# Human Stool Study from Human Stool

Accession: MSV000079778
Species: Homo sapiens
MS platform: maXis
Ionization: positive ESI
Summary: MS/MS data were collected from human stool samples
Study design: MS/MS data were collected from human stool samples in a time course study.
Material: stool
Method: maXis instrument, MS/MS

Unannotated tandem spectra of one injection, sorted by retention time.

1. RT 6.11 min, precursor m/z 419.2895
Mid: 143.0881 161.1358 124.0593 124.0378 149.0966 277.0948 296.1417 304.1458 272.0423 417.2694 167.0532 361.2215 141.0600 121.1002 378.3834 417.2197 226.0391 282.0570 295.1487 193.1142 231.0999 95.0917 106.0303 211.9914 216.0012 227.0863. Top: 123.0558 419.2874.

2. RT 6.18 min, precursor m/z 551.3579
Low: 136.1148 166.0851 126.0928 122.0982 177.0534 146.1154 303.1927 413.0891 164.0724 297.1188 257.1580. Mid: 424.2622 302.1945 301.2599 428.2786 285.1571 180.1002. High: 299.1748 427.2765 549.3405 425.2624. Top: 426.2739 300.1816 301.1896 551.3593.

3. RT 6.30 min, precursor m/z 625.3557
Low: 345.1797 168.1001 149.0639 459.1797 177.0558 145.0290 454.2306 484.2478. Mid: 468.2480 540.0062 593.3367 344.1690 469.2495 558.0150 541.0032 475.9997 301.1511 393.9749 126.0925 594.3348 393.1302 395.9566 303.1679 357.1354 415.9724 477.9906. High: 623.0248. Top: 622.0267.

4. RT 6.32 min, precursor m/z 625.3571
Mid: 477.9867 539.9989 593.3176 344.1744 558.0138 469.2551 415.9642 393.9666 455.9805 289.1523 138.0869 391.1167 484.2469 594.3279 343.1617 309.1750 317.1606 353.9540 485.2366 466.2234 345.1799 393.1222 171.1082 359.1446 180.1016. High: 623.0288 468.2470. Top: 622.0297.

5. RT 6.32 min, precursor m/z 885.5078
Mid: 468.2510 343.1658 761.4402 155.0692 594.3300 635.3546 177.0547 591.3226 633.3271 636.3370 297.1831 516.2780 676.2595 861.4620 213.0545 301.0644 342.1371 400.2022 515.2067 758.4199 293.1908 386.0617 391.1210 883.4810 244.0954 213.1195. High: 760.4188. Top: 885.5072.

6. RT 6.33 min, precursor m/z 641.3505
High: 209.1037 275.1775 319.1649 320.1675 177.0547 166.0879 303.1700 273.1534 291.1682 301.1546 287.1372 333.1698 327.1692 487.2596 155.0764 591.3191 335.1240 147.0482 484.2358 289.1139 292.1786 343.1640 317.1518. Top: 210.1109 335.1938 486.2616 361.1760 180.1018.

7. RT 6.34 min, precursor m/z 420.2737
Mid: 207.0930 167.1512 113.1029 126.0895 211.1236 331.2102 322.1638 189.1059 386.1007 233.0495 71.1012 222.0282 245.1292 182.1412 338.0132 76.9244 91.0637 209.1219 299.1322 275.1873 310.0615 251.1775 332.1442 279.2360. High: 123.0577 147.1180. Top: 124.0406 420.2777.

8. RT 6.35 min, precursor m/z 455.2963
Mid: 253.1910 215.0680 396.2882 287.1300 356.2288 131.1024 181.0510 191.1757 312.1566 174.0900 295.1852 133.0693 216.0621 332.1097 165.0710 196.0741 257.0740 257.1218 340.1545 350.0356 291.1197 163.0858 213.1618. High: 395.2774 453.3004 135.0763 126.0878. Top: 455.2972.

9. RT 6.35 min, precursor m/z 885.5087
Mid: 760.4267 761.4164 343.1662 762.3944 155.0712 883.4833 177.0569 475.1749 470.2563 382.1375 635.3476 257.0580 99.0481 143.0784 495.1211 569.7363 227.1159 571.2651 134.0686 776.2106 554.7905 762.4697 173.0811 442.2124 489.7045 313.1654 273.0296. Top: 885.5070.

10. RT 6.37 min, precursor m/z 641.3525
Mid: 319.1647 211.1167 287.1382 361.1734 166.0854 487.2621 164.0728 180.1049 182.0802 259.1416 303.1660 484.2380 288.1425 516.2654 126.0940 281.1072 413.2399 391.1126 291.1710 472.1642 275.1778 209.1042 517.2748 466.2415. High: 335.1943 486.2574 336.1971. Top: 210.1110.

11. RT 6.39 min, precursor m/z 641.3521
Mid: 275.1771 168.1029 485.2432 291.1656 359.1593 343.1635 155.0681 335.1368 247.1417 399.2645 365.1322 211.1138 333.1751 488.2893 501.2203 317.1849 500.2212 145.1018. High: 486.2603 303.1677 484.2459 209.1023 517.2804 361.1732 516.2729 180.1004. Top: 210.1116 335.1963.

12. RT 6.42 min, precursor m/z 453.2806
Mid: 291.1630 180.1043 255.1557 111.0542 155.0706 345.1401 166.0897 244.1016 168.1002 230.1092 267.1657 198.1336 325.0950 344.1702 123.0482 290.1659 388.0012 237.0865 151.0604. High: 345.1779 395.2732 394.2573 149.0609 451.2748 108.0816 393.2588 255.0526. Top: 453.2814.

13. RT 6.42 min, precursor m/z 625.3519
Low: 283.1859 349.9621 476.9803 559.0139 413.9774 394.9721 291.1700 156.0615 345.1378 120.0806 336.1993 484.2460. Mid: 540.0020 477.9813 541.0101 144.0772 393.9685 166.0848 593.3373 622.1538 468.2470 210.1113 558.0135 146.0977 303.1442 303.1730. High: 623.0308. Top: 622.0276.

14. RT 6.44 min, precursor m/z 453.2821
Mid: 345.1824 343.1612 126.0914 166.0895 346.1792 451.3033 275.1950 137.0615 394.2716 123.0423 295.1498 344.1718 121.1197 248.0648 366.1336 257.1090 147.0452 227.0752 291.1720 224.1331 151.9226 344.2213 252.0789 241.1220 354.6511. High: 451.2623 393.2587. Top: 453.2820.

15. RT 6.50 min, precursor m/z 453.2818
Low: 166.0879 346.1844 95.0844 451.2619 344.1774 376.2510 291.1700 357.2796 295.1457 181.0992 325.1521 343.1592 395.2606 212.1329 136.0730 347.1833 313.1996 341.2437 271.8026 147.1152. Mid: 351.2496 393.2596 345.1800 126.0907 375.2519 352.2562 180.1003. Top: 453.2806.

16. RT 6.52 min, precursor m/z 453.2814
Low: 291.1706 376.2486 344.1745 155.0676 126.0874 164.0698 300.1937 359.2417 284.1404 138.0976 295.1486 292.1759 366.9065 119.0614 343.1679 346.1767 215.0730 159.1174 360.1642 252.0838 179.0189. Mid: 345.1835 351.2500 393.2580 166.0850 352.2524 375.2500. Top: 453.2818.

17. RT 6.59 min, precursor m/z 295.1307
Mid: 295.1347 121.0681 140.9949 103.0554 173.1344 229.9615 227.0320 117.9987 155.0624 123.0811 161.0993 275.0829 261.1567 108.0686 237.0783 249.1178 136.0089 218.1181 123.1141 124.1086 132.0594 141.1094 91.0134 156.0578 167.1351. High: 189.0892 147.0811. Top: 107.0498.

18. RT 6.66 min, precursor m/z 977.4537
Mid: 490.2458 709.2757 510.1166 593.3451 213.1106 155.0687 427.2186 285.1062 395.2037 791.3664 619.2419. High: 959.4364 684.3014 960.4443 941.4368 977.4567 410.1337 491.2216 633.3330 816.3553 817.3470 622.2818 534.2220 679.2557 640.3121 783.3960 259.0987. Top: 177.0532.

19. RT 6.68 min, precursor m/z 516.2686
Mid: 485.2445 273.1207 347.1498 348.1612 126.0927 376.1605 470.2290 177.0529 333.1384 486.2466 285.1237 469.2246 138.0527 274.1324 424.2210 140.1087 361.1676 396.1841 368.1598 516.2667 345.1976 173.0638. High: 152.1060 346.1465 360.1635. Top: 345.1430 359.1579 484.2415.

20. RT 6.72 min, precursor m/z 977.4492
Mid: 145.0264 615.3210 537.3351 366.1563 622.2955 472.2080 666.2764 293.1884 366.2172 535.2199 593.3190 348.1489. High: 783.4001 960.4434 817.3486 941.4245 516.2167 784.3922 490.2470 155.0704 657.2185 278.0695 410.1161 353.1535 411.1227. Top: 177.0542 959.4348 816.3331.

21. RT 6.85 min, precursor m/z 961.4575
Mid: 145.0304 668.2890 959.4247 609.3675 665.3707 173.0778 624.3005 155.0702 614.2323 617.3391 693.2662 511.2741 493.2662 793.3703 643.3079 786.4130 635.3459. High: 686.3080 818.3687 819.3663 411.1494 818.3568 560.2704 785.4219 536.2336 492.2478. Top: 177.0555 961.4575.

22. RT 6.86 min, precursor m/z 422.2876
Mid: 177.0596 258.0340 203.0404 123.0562 375.2226 116.0720 207.1109 358.1935 131.0752 167.0880 201.0823 335.2253 337.1973 253.0423 326.1793 108.0831 146.0850 294.9564 374.0452 276.1983 102.0950 318.0515 157.0813 138.1405. High: 422.2864 288.0248. Top: 124.0382 286.0255.

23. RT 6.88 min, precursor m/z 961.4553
Mid: 500.2336 259.1022 617.3287 624.3101 686.2996 499.2203 687.3028 560.2731 650.3193 545.1968 669.3038 595.3424 943.4417 642.3058. High: 145.0307 411.1527 609.3592 819.3630 155.0694 785.4104 537.2318 668.2953 178.0563 536.2362 820.3655. Top: 177.0536 818.3599 961.4567.

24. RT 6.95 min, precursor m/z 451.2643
Mid: 391.2410 168.1008 349.2353 119.0853 295.1486 354.1680 393.2539 293.2109 331.2299 213.1239 325.1424 137.1330 163.0638 312.0510 231.1429 373.2296 420.5025 155.0660 449.2462 258.1425 321.1669 135.1108 159.1193 280.0951 411.2039 145.1087 176.9157. Top: 451.2659.

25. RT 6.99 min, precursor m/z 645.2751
Low: 253.1122 391.1137 335.1451 299.1703 249.1289 313.0692 415.1720 231.1100 517.2144 530.2397 307.2014 161.0583 167.0682. Mid: 123.0815 181.1042 283.1206 110.0707 305.1866 122.0721 599.2719 125.0924 147.0452 496.1609 135.0993 243.1119. High: 645.2745 124.0872. Top: 180.1015.

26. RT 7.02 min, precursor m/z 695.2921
Low: 429.1761 347.0740 366.1486 416.0836 438.6871 245.1442 179.9080 132.0988 160.1177 519.2478 192.1018 245.1835 228.1504 469.1622 596.7077 236.1090. Mid: 203.0867 328.1714 693.3922 550.2813 177.0547 217.8071 180.1028 642.3412 586.1611. High: 327.1670 148.0723. Top: 202.0836.

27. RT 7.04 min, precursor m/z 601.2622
Low: 480.1194 244.1149 286.1266 127.0756 303.1637 388.1927 294.0862 434.3138 275.1848 393.1036 582.3301 121.0692. Mid: 300.1422 285.1224 301.1535 303.1313 345.1470 291.1696 301.1186 177.0564 325.1458 180.0948 212.1325 299.1896 228.0932 464.1893 271.1462. Top: 299.1385.

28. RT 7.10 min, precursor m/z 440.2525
Mid: 288.1232 162.0502 205.1697 231.0600 232.0945 149.1302 180.8183 324.1039 213.1219 215.1135 159.9668 129.0687 307.1860 329.2451 339.2314 271.1605 152.0794. High: 301.1537 317.1858 241.1354 302.1547 125.0693 169.1002 164.0688 318.1837 408.2287 270.1130. Top: 315.1691.

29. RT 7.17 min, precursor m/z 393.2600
Mid: 294.2022 133.0436 95.0662 192.1001 192.1828 136.0783 146.9873 219.9743 335.1393 219.0878 221.1167 379.1871 151.1028 269.1801 295.1884 161.1556 173.0893 174.0955 197.0884 135.1223 214.9123. High: 333.2400 155.0689 151.0393 236.0509 251.1138 270.0911. Top: 393.2605.

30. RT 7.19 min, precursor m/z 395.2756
Mid: 138.0984 345.1288 155.0729 195.1704 145.0992 177.0496 265.1346 257.2128 266.1501 150.0735 205.0259 112.0534 252.1292 133.0875 267.0889 159.1132 274.0782 280.2897 380.3117 310.8301 137.1083 345.2359 165.0421 149.0914 184.1047 229.1483. High: 393.2592. Top: 395.2758.

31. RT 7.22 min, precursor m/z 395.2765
Mid: 105.0729 333.2406 292.1062 285.1732 127.0826 302.8883 91.0533 133.1083 107.0867 123.0591 217.9627 218.9086 141.0551 224.1630 283.2463 295.1286 205.1110 119.0895 304.1939 156.0686 190.0901 301.6718 313.1303 259.0603 364.2876. High: 149.0964. Top: 395.2754 393.2579.

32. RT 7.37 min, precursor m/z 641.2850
Mid: 396.1400 367.1341 470.1956 134.0583 168.1001 131.0910 147.0433 255.1027 639.2347 299.1312 641.2863 151.0355 321.1686 346.1459 516.1987 342.8507 484.2434 498.1910 118.0743 439.7205 127.0915 133.0631 166.0627. High: 366.1326 177.0530 247.0777 301.1562. Top: 246.0764.

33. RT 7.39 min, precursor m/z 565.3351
Mid: 245.1630 247.1784 275.1752 149.0839 150.0924 274.1608 293.1773 248.1787 565.3401 442.2649 310.1019 166.0872 145.0322 441.2572 440.3129 563.2756 276.1793 380.2354 124.0754 233.1667 277.1736 317.1830. High: 122.0956 440.2501 292.1734 148.0743. Top: 291.1689 273.1598.

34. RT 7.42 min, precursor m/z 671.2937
Low: 370.1608 354.1348 180.0976 265.0875 547.2161 398.1470 378.1313 495.2514 500.2191 413.2594 178.0560 244.0957 175.0758 529.2024 422.1518. Mid: 397.1430 177.0546 264.0872 247.0786 528.1978 248.0888 546.2122 285.1109 299.1349. High: 396.1430 301.1518. Top: 246.0748.

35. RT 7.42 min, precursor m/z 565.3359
Mid: 440.2507 293.1829 276.1695 315.1870 121.0912 123.0743 281.1057 272.1489 167.0880 148.0774 249.1836 314.0895 248.1807 245.1656 380.2366 447.2418 253.1112 441.2453 155.0497 122.0694. High: 150.0925 247.1810 274.1617 275.1726 292.1690 122.0957. Top: 291.1706 273.1583.

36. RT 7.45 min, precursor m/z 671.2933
Low: 391.1103 285.1171 249.1012 279.2392. Mid: 546.2094 177.0541 247.0771 397.1489 354.1239 264.0865 529.2082 299.1340 151.0364 302.1566 671.3026 145.0266 248.0915 259.0916 300.1385 413.2574 398.1442 378.1300 547.2010 548.2209 528.2020. High: 396.1429 301.1540. Top: 246.0760.

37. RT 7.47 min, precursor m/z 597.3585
Low: 346.1827 289.1877 271.0982 345.1815 301.1503 126.0918 595.3416. Mid: 181.1043 305.1791 470.2697. Top: 180.1011.

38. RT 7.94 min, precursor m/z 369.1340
Low: 136.0521 137.0595 219.0647. Mid: 161.0596 117.0344 253.0856 285.1119 149.0595 178.0577 146.0332 225.0903 151.0751. Top: 177.0553 145.0292.

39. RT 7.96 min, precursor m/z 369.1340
Low: 136.0523 137.0591 219.0640. Mid: 117.0342 161.0594 253.0850 285.1114 149.0596 178.0577 146.0329 225.0904 151.0752. Top: 177.0550 145.0290.

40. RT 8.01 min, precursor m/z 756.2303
Low: 299.1254 439.2010 572.1683 411.2431 147.0461 255.0985 159.0781 388.1732. Mid: 245.0765 397.1090 285.1114 388.1048 392.1199 370.1346 145.0276 425.0880 178.0602 339.1177 286.1152 219.0648 398.1119 443.0996 151.0720 151.0375. High: 369.1324 437.1895. Top: 391.1129 177.0537.

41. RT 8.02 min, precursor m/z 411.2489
Low: 231.0367 351.1631 215.1367 155.0639 198.1838 125.8373 252.1260 158.1068 296.2597 393.0526 196.1157 197.1749 281.2256 313.0596 395.2844 109.1021 111.0792 223.1549. Mid: 177.0536 135.0824 409.1738 145.0999 211.0975 209.1152 268.0289 131.0590. High: 119.0857. Top: 411.2466.

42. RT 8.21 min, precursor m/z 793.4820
Low: 377.2650. Mid: 439.1954 380.2819. High: 438.1949 379.2813. Top: 437.1920.

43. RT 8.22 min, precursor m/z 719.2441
Low: 351.1251 339.1228 117.0341 285.1179 379.2812 179.0595 146.0285 229.0861 232.0620 391.1213 340.1180 381.1353. Mid: 147.0450 145.0276 178.0584 369.1285 201.0529 137.0580 259.0953 245.0830. High: 438.1938 231.0660 257.0797. Top: 437.1927 177.0543.

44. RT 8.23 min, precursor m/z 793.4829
Mid: 439.1985. High: 438.1952 379.2809. Top: 437.1923.

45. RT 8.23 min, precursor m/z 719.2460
Low: 258.0799 260.0923 201.0547 369.1277 381.1359 285.1110 363.1182 255.0965 245.0791 117.0303 232.0717 541.1863 175.0761. Mid: 147.0426 438.1974 257.0804 259.0956 351.1245 178.0594 249.0771 229.0817. High: 145.0284 231.0645. Top: 177.0539 437.1922.

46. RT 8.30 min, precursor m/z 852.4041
Low: 440.1943. Mid: 437.2839 435.2696 439.1977 436.2760. High: 438.1942. Top: 437.1912.

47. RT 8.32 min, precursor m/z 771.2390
Mid: 375.2534 427.1732 431.2655 622.1766 178.0591 380.2893 375.0725 544.7700 303.1235 464.0529 293.2316 341.6776 380.2466 480.3016 445.1498 457.2397. High: 379.2793 443.0946 155.0678 438.1978 177.0514 245.0982 335.2160 145.0236 377.2651 180.1375. Top: 437.1904 771.2334.

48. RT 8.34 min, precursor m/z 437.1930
Low: 105.0545 161.1349 435.3444 139.0838 304.1248 296.1596 283.1649 383.3369 194.0255 344.0520 424.6508 357.2401 368.0344 114.9654 178.1158 184.9865. Mid: 177.0575 377.2683 375.2468 303.1196 145.0304 333.2359 295.1505 299.2566 376.2556 211.1614. High: 435.2716. Top: 437.1917.

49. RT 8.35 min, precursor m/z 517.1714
Mid: 449.2587 431.2429 515.3668 177.0538 515.3063 184.0733 141.0682 432.2426 262.0218 415.2818 214.1208 219.0338 472.2594 228.1207 267.1776 273.1645 395.1605 499.3634 175.1228 236.1368 372.2947 483.2645 245.7631 355.2037 104.1033 165.1266 275.1722. Top: 517.1706.

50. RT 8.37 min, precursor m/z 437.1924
Low: 335.2580 177.0897 379.2922 429.2167 135.1249 135.1457 187.1326. Mid: 333.2383 303.1160 375.2502 357.2769 377.2661 215.1712 376.2507 334.2476 411.1960 177.0546 409.1756 417.0863 309.1707 295.1509 431.2455 147.1163 435.3337 145.0228 357.2447. Top: 437.1925 435.2707.

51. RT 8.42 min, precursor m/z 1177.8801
Low: 785.5358 393.2946 243.2101. Mid: 375.2893 785.5902 339.2675 786.5912 376.2902 359.2856. High: 358.2809. Top: 357.2774.
